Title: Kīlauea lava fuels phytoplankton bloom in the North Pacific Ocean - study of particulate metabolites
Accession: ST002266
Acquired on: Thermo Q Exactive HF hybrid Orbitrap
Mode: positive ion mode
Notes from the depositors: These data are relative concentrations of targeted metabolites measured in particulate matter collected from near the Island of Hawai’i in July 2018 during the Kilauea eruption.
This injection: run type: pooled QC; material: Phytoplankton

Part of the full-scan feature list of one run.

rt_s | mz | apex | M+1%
887 | 111.0205 | 2.9e5 | -
887 | 610.6248 | 6.0e4 | 43
888 | 588.5521 | 3.8e4 | -
889 | 94.5460 | 8.1e4 | -
890 | 111.0205 | 2.9e5 | -
891 | 310.7596 | 3.3e4 | -
892 | 91.0296 | 1.2e5 | -
894 | 111.0210 | 2.3e5 | -
894 | 91.0296 | 1.3e5 | -
894 | 685.4357 | 4.1e4 | 48
894 | 680.4805 | 2.6e5 | 49
894 | 708.5118 | 2.4e5 | 51
896 | 144.9703 | 5.0e4 | -
896 | 95.0496 | 3.8e4 | -
897 | 222.6003 | 3.2e4 | -
901 | 111.0205 | 2.6e5 | -
902 | 144.9701 | 5.7e4 | -
903 | 91.0296 | 1.3e5 | -
905 | 94.5459 | 7.7e4 | -
906 | 111.0206 | 2.5e5 | -
907 | 722.9782 | 4.1e4 | -
907 | 407.7477 | 3.4e4 | -
908 | 94.5465 | 7.2e4 | -
908 | 593.5984 | 2.6e5 | 37
908 | 105.0451 | 1.2e5 | -
908 | 349.7890 | 4.0e4 | -
909 | 91.0296 | 1.2e5 | -
909 | 144.9679 | 3.9e4 | -
909 | 95.0495 | 3.4e4 | -
910 | 94.5462 | 7.4e4 | -
910 | 111.0206 | 2.7e5 | -
913 | 106.0529 | 5.1e4 | -
913 | 144.9951 | 4.6e4 | -
914 | 95.0496 | 3.1e4 | -
914 | 540.5355 | 6.4e4 | -
915 | 111.0206 | 2.7e5 | -
917 | 133.0635 | 3.4e4 | -
917 | 94.5463 | 6.4e4 | -
918 | 91.0296 | 1.3e5 | -
919 | 750.4075 | 5.0e4 | 61
